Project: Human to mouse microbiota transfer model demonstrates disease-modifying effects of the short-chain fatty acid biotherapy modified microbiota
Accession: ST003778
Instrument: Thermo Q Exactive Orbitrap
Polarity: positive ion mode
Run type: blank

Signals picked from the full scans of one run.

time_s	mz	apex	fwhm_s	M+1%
914	277.1668	8.1e4	38	-
915	166.1079	9.5e4	44	-
915	244.1298	9.4e4	29	-
915	144.1023	8.9e4	13	-
915	193.1344	8.7e4	12	-
915	490.7770	8.2e4	18	-
915	291.1641	8.1e4	13	-
915	356.8572	8.0e4	19	-
915	270.1816	7.8e4	12	-
915	271.1293	7.7e4	15	-
916	216.1712	9.9e4	24	-
917	262.1440	8.4e4	13	-
918	242.9111	2.3e5	39	-
918	212.0790	2.2e5	8	-
918	284.1978	8.9e4	13	-
918	215.1761	8.3e4	8	-
918	662.7143	7.6e4	8	-
919	310.0757	1.9e5	70	-
919	408.8293	1.0e5	18	-
919	233.9156	9.3e4	11	-
919	679.4520	8.5e4	11	-
919	226.1809	8.0e4	11	-
919	163.1333	7.9e4	15	-
920	456.8036	1.2e5	42	-
920	114.0664	8.3e4	8	-
920	224.1861	7.9e4	22	-
920	165.1027	7.6e4	9	-
921	173.0812	1.2e5	26	-
921	204.9163	1.1e5	49	-
921	181.1343	1.0e5	55	-
921	450.7891	7.6e4	6	-
922	174.1130	1.2e5	40	-
922	334.8735	1.0e5	29	-
922	202.0483	8.4e4	11	-
922	307.2135	8.3e4	11	-
922	221.1179	7.9e4	36	-
923	236.8967	1.3e5	78	-
923	276.8864	1.2e5	37	-
923	204.0884	9.0e4	21	-
923	326.8550	8.4e4	10	-
923	578.7417	7.5e4	9	-
924	212.1124	1.9e5	30	-
924	340.3289	1.6e5	14	-
924	302.5654	1.2e5	21	-
924	312.8927	1.2e5	26	-
924	314.2085	8.3e4	27	-
924	250.1894	7.8e4	35	-
925	406.8045	1.5e5	35	-
925	148.0397	1.2e5	103	-
925	341.2193	1.1e5	17	-
925	210.1131	8.7e4	20	-
926	324.8580	2.6e5	42	-
926	182.1545	8.3e4	22	-
926	140.0345	7.5e4	7	-
927	184.0740	2.1e5	58	-
927	277.7314	1.5e5	81	-
928	365.2068	8.6e4	16	-
929	140.0217	1.5e5	166	-
929	115.1232	9.7e4	12	-
929	121.9664	9.4e4	16	-
929	370.2328	9.3e4	19	-
930	340.3032	2.4e5	24	-
930	306.8588	1.3e5	40	-
930	702.4974	9.9e4	20	-
930	147.9841	8.2e4	8	-
931	413.7915	1.4e5	107	-
931	366.8145	1.0e5	9	-
931	198.0768	9.9e4	60	-
931	139.0239	8.8e4	31	-
931	268.1911	7.4e4	19	-
932	324.2287	1.6e5	10	-
932	350.8481	1.1e5	30	-
932	154.0979	8.9e4	25	-
932	172.1700	8.0e4	28	-
933	200.1229	1.0e5	39	-
933	130.9332	9.7e4	51	-
933	462.8513	7.7e4	5	-
934	270.0834	1.5e5	51	-
934	189.1720	1.2e5	104	-
934	142.1229	1.2e5	30	-
934	262.1438	8.4e4	15	-
934	129.1025	8.2e4	14	-
934	496.7398	8.1e4	9	-
934	128.1072	7.6e4	8	-
935	143.1547	2.4e5	85	-
935	340.3160	1.7e5	9	-
935	453.2782	1.6e5	54	-
935	472.7763	1.5e5	31	-
935	117.0661	1.4e5	39	-
935	147.1629	1.3e5	185	-
935	227.1524	1.1e5	20	-
935	528.7419	9.8e4	8	-
935	86.0966	7.4e4	15	-
936	340.2041	1.5e5	26	-
936	202.0482	9.4e4	7	-
937	146.9259	2.1e5	50	-
937	212.1232	1.6e5	12	-
937	342.8290	9.8e4	6	-
937	130.1342	9.4e4	58	-
938	422.7779	2.0e5	29	-
938	258.8849	1.6e5	38	-
938	328.8665	1.1e5	37	-
938	358.8322	9.9e4	29	-
938	717.4665	9.2e4	6	-
938	294.2192	8.9e4	17	-
938	574.8058	8.6e4	22	-
938	165.1027	8.0e4	26	-
938	612.7576	7.7e4	7	-
939	205.1019	1.2e5	63	-
939	588.7003	8.7e4	11	-
939	94.0452	7.7e4	6	-
940	340.1916	2.1e5	30	-
940	212.0620	1.7e5	21	-
940	213.2078	1.1e5	35	-
940	216.1238	9.0e4	8	-
940	143.0112	8.7e4	10	-
940	453.2919	8.3e4	10	-
940	202.8930	8.0e4	11	-
940	233.1396	7.9e4	18	-
940	340.7189	1.3e5	17	69
940	230.2230	8.9e4	19	-
940	679.5724	8.7e4	30	-
940	140.0345	8.4e4	29	-
940	101.9844	8.0e4	55	-
941	136.9464	1.4e5	60	-
941	218.0430	1.1e5	73	-
941	154.0979	7.4e4	6	-
942	488.7509	2.2e5	15	-
942	404.7789	1.2e5	17	-
942	122.5474	1.2e5	74	-
942	246.0983	1.1e5	23	-
942	150.0554	7.9e4	7	-
943	340.3396	1.4e5	14	-
943	212.1358	1.2e5	9	-
944	315.1556	1.1e5	42	-
944	244.8842	9.4e4	24	-
944	171.1208	7.9e4	22	-
944	388.8036	7.8e4	9	-
944	342.8285	7.5e4	13	-
945	322.8329	1.5e5	34	-
945	221.1177	9.2e4	12	-
946	300.7065	1.4e5	30	-
946	212.0682	1.2e5	5	-
946	199.1282	9.2e4	22	-
946	97.9947	8.2e4	28	-
947	212.1290	1.9e5	7	-
947	143.0489	1.7e5	77	-
947	366.8217	1.4e5	35	-
947	340.2043	1.3e5	17	-
947	181.1342	9.6e4	9	-
947	291.1637	9.5e4	22	-
947	416.2391	8.5e4	22	-
947	127.0868	7.5e4	9	-
948	590.7796	1.5e5	14	-
948	220.8905	1.3e5	60	-
948	348.2579	1.1e5	18	-
948	294.2193	7.7e4	5	-
948	121.9665	7.6e4	10	-
948	235.9136	7.6e4	9	-
949	504.7255	1.7e5	18	41
949	358.8020	9.8e4	8	-
949	215.1760	9.8e4	8	-
949	702.4954	9.5e4	22	-
949	113.0711	8.7e4	15	-
950	382.7932	1.7e5	29	-
951	644.7080	1.5e5	31	-
951	506.7974	1.0e5	11	-
951	200.1228	9.7e4	11	-
951	293.2344	9.2e4	19	-
951	302.5654	9.1e4	8	-
951	155.1295	8.8e4	8	-
951	393.3121	7.5e4	9	-
952	356.8053	2.1e5	28	-
952	204.1244	1.5e5	68	-
952	111.0555	1.3e5	77	-
952	398.3252	1.3e5	48	-
952	204.0064	1.2e5	97	-
952	186.0767	1.0e5	20	-
952	238.1443	9.4e4	62	-
952	130.1342	8.7e4	11	-
952	604.6780	7.7e4	13	-
953	344.8406	1.8e5	58	-
953	155.6034	1.2e5	11	-
953	221.1176	1.1e5	9	-
953	297.1449	1.0e5	33	-
953	628.7347	9.1e4	22	-
953	120.0659	8.2e4	10	-
954	227.1993	1.1e5	10	-
954	284.8382	1.0e5	49	-
954	181.1089	1.0e5	49	-
954	270.1814	9.7e4	23	-
954	365.2068	9.6e4	19	-
954	216.2080	9.0e4	14	-
954	284.1977	8.5e4	41	-
954	215.1036	8.3e4	15	-
954	147.1208	8.1e4	12	-
954	376.2088	7.6e4	8	-
954	199.1097	7.5e4	16	-
955	212.1169	2.3e5	40	-
955	338.8076	1.3e5	63	-
955	428.8224	9.5e4	37	-
955	379.2372	9.4e4	16	-
955	440.7501	9.4e4	25	-
956	340.3157	1.3e5	17	-
956	544.7530	1.1e5	22	-
956	453.2399	1.0e5	9	-
957	462.3507	1.4e5	45	-
957	420.7521	1.1e5	24	-
957	184.0611	1.0e5	68	-
957	224.1861	7.8e4	8	-
958	438.7521	1.4e5	45	-
958	227.1394	1.1e5	25	-
958	265.8864	8.4e4	8	-
958	163.1332	8.2e4	9	-
959	100.1124	2.2e5	98	-
959	179.1073	1.1e5	20	-
959	178.8813	8.8e4	8	-
959	413.7913	8.7e4	17	-
959	280.1653	8.4e4	26	-
959	145.1340	8.0e4	9	-
959	196.1814	8.0e4	10	-
959	238.1809	7.4e4	8	-
960	606.7534	1.6e5	101	-
960	131.1295	1.0e5	88	-
960	218.1869	9.1e4	37	-
960	334.7877	7.5e4	8	-
962	253.0513	9.5e4	9	-
962	358.8027	9.4e4	8	-
962	187.1446	8.0e4	7	-
964	150.0554	1.1e5	30	-
964	155.6034	9.4e4	13	-
964	348.2577	8.8e4	11	-
964	125.0712	8.3e4	35	-
964	215.1758	7.7e4	7	-
965	212.1293	2.1e5	4	-
965	212.0688	1.1e5	25	-
965	676.6561	8.9e4	6	-
965	198.1858	7.8e4	15	-
966	166.0971	7.7e4	8	-
967	314.2081	1.1e5	29	-
967	944.5742	1.1e5	11	-
967	341.2190	1.1e5	7	-
967	357.2833	9.7e4	55	-
967	182.1542	9.4e4	6	-
968	242.1867	1.1e5	100	-
968	127.0868	1.0e5	12	-
969	340.3153	1.4e5	10	-
969	228.1234	1.2e5	19	-
970	233.1395	1.1e5	37	-
970	332.2584	1.0e5	9	-
970	113.0712	9.0e4	32	-
971	413.7911	1.1e5	16	-
971	211.1446	9.6e4	58	-
971	266.1513	9.4e4	12	-
971	228.2328	7.9e4	8	-
972	149.1176	9.4e4	10	-
972	152.1280	8.7e4	15	-
972	216.1709	8.5e4	8	-
973	212.1291	2.2e5	19	-
973	227.1526	1.1e5	22	-
974	744.6647	1.3e5	31	-
974	168.0781	1.2e5	72	-
974	104.1072	1.0e5	87	-
974	293.2345	9.7e4	14	-
974	340.4243	7.8e4	7	-
975	416.2393	1.1e5	46	-
975	115.1232	1.0e5	21	-
975	113.3348	8.7e4	41	-
975	157.0977	8.4e4	14	-
975	776.6131	8.3e4	8	-
976	340.3277	2.5e5	10	-
976	453.2783	1.6e5	42	-
976	340.7189	1.3e5	15	-
976	291.1634	1.2e5	12	-
976	297.1448	1.0e5	18	-
976	235.1182	1.0e5	4	-
976	202.8928	9.7e4	34	-
976	277.1668	9.6e4	11	-
976	184.0612	8.9e4	8	-
976	197.1288	8.3e4	10	-
976	137.0713	7.9e4	6	-
976	293.0904	7.7e4	11	-
977	340.8049	1.5e5	13	-
977	444.7968	1.5e5	57	-
977	218.1869	8.2e4	17	-
978	176.0934	2.6e5	50	-
978	198.0770	1.2e5	22	-
978	165.1028	1.1e5	20	-
978	129.1026	9.8e4	42	-
978	145.0975	9.1e4	66	-
978	111.0442	9.1e4	11	-
978	144.1024	9.0e4	17	-
979	247.1264	2.2e5	53	-
979	102.0340	1.1e5	11	-
979	798.5940	1.0e5	30	-
980	454.3816	1.0e5	50	-
980	429.2421	8.8e4	7	-
980	682.5202	8.8e4	11	-
980	562.7253	7.9e4	6	-
981	226.1918	1.8e5	122	-
981	383.2288	1.8e5	18	-
981	372.2496	1.4e5	18	-
981	201.1318	1.4e5	40	-
981	348.2575	1.2e5	6	-
981	314.2083	1.2e5	14	-
981	219.1424	1.1e5	6	-
981	200.9210	1.1e5	41	-
981	199.1283	1.1e5	26	-
981	370.2323	9.4e4	9	-
981	246.1818	9.3e4	10	-
982	213.1237	1.0e5	24	-
982	253.0513	8.1e4	20	-
982	642.6983	8.0e4	10	-
983	176.8501	2.3e5	31	-
983	662.6813	1.8e5	47	-
983	343.1544	9.2e4	14	-
983	121.9664	7.7e4	9	-
984	342.2653	1.8e5	7	-
984	181.1340	1.1e5	35	-
984	213.2078	9.9e4	21	-
984	160.8947	9.6e4	17	-
984	240.1443	9.2e4	5	-
984	117.0661	9.0e4	19	-
984	105.9539	8.5e4	7	-
985	328.0472	1.6e5	53	-
985	778.6102	1.3e5	37	-
985	192.6281	1.2e5	6	-
985	456.7244	1.2e5	31	-
985	215.1759	9.1e4	16	-
985	340.3155	1.6e5	8	-
985	356.7794	1.2e5	55	-
985	125.0712	8.2e4	16	-
986	436.7267	1.8e5	39	-
986	456.3528	1.4e5	116	-
986	210.1496	1.3e5	276	-
986	179.1071	1.2e5	13	-
987	493.2462	1.8e5	75	-
987	860.5930	1.3e5	7	-
987	538.6722	1.2e5	15	-
987	242.1866	9.6e4	6	-
987	598.6821	9.4e4	22	-
987	878.5671	8.6e4	7	-
987	329.2555	8.0e4	17	-
988	293.2343	1.2e5	14	-
988	294.2186	9.8e4	7	-
989	340.8047	1.5e5	8	-
989	453.4101	1.5e5	50	-
989	238.1442	1.2e5	28	-
989	104.1072	1.2e5	12	-
989	176.8552	1.1e5	12	-
989	273.0742	1.1e5	20	-
989	166.0511	9.9e4	7	-
989	472.8242	9.7e4	9	-
989	143.0489	9.4e4	13	-
989	140.0216	9.1e4	8	-
990	141.0662	1.5e5	56	-
990	400.7675	1.5e5	43	-
990	374.7763	1.4e5	46	-
990	470.7021	1.3e5	10	-
990	146.1716	1.2e5	7	-
990	290.0048	1.1e5	38	-
990	115.1232	1.0e5	13	-
990	395.2159	1.0e5	5	-
990	679.5726	9.9e4	68	-
990	147.1211	8.7e4	6	-
991	540.7438	2.1e5	34	-
991	153.9213	1.2e5	80	-
991	364.0049	1.2e5	26	-
991	308.2185	1.1e5	7	-
991	255.1903	1.0e5	57	-
991	341.2190	1.0e5	44	-
992	112.8959	2.5e5	50	-
992	176.8884	1.9e5	36	-
992	740.6553	1.7e5	40	-
992	336.2286	1.7e5	41	-
992	318.8121	1.3e5	86	-
992	822.6385	1.3e5	73	-
992	614.6569	1.0e5	22	-
992	162.9065	1.0e5	71	-
992	130.1342	9.7e4	7	-
993	452.7006	1.8e5	37	-
993	514.6995	1.8e5	15	-
993	160.1813	1.5e5	95	-
993	456.7243	1.3e5	21	-
993	179.8774	1.3e5	42	-
993	824.6395	9.7e4	13	-
993	244.9841	8.6e4	6	-
993	324.8571	7.6e4	10	-
994	576.7008	2.6e5	39	-
994	372.7526	2.1e5	26	49
994	277.0831	1.6e5	35	-
994	142.0509	1.3e5	34	-
994	472.3234	1.2e5	30	-
994	226.0843	1.1e5	25	-
994	425.2052	1.1e5	13	-
994	203.1073	9.1e4	18	-
994	516.6984	7.7e4	7	-
995	176.9055	2.3e5	15	-
995	362.8131	2.2e5	46	-
995	838.6123	1.7e5	47	-
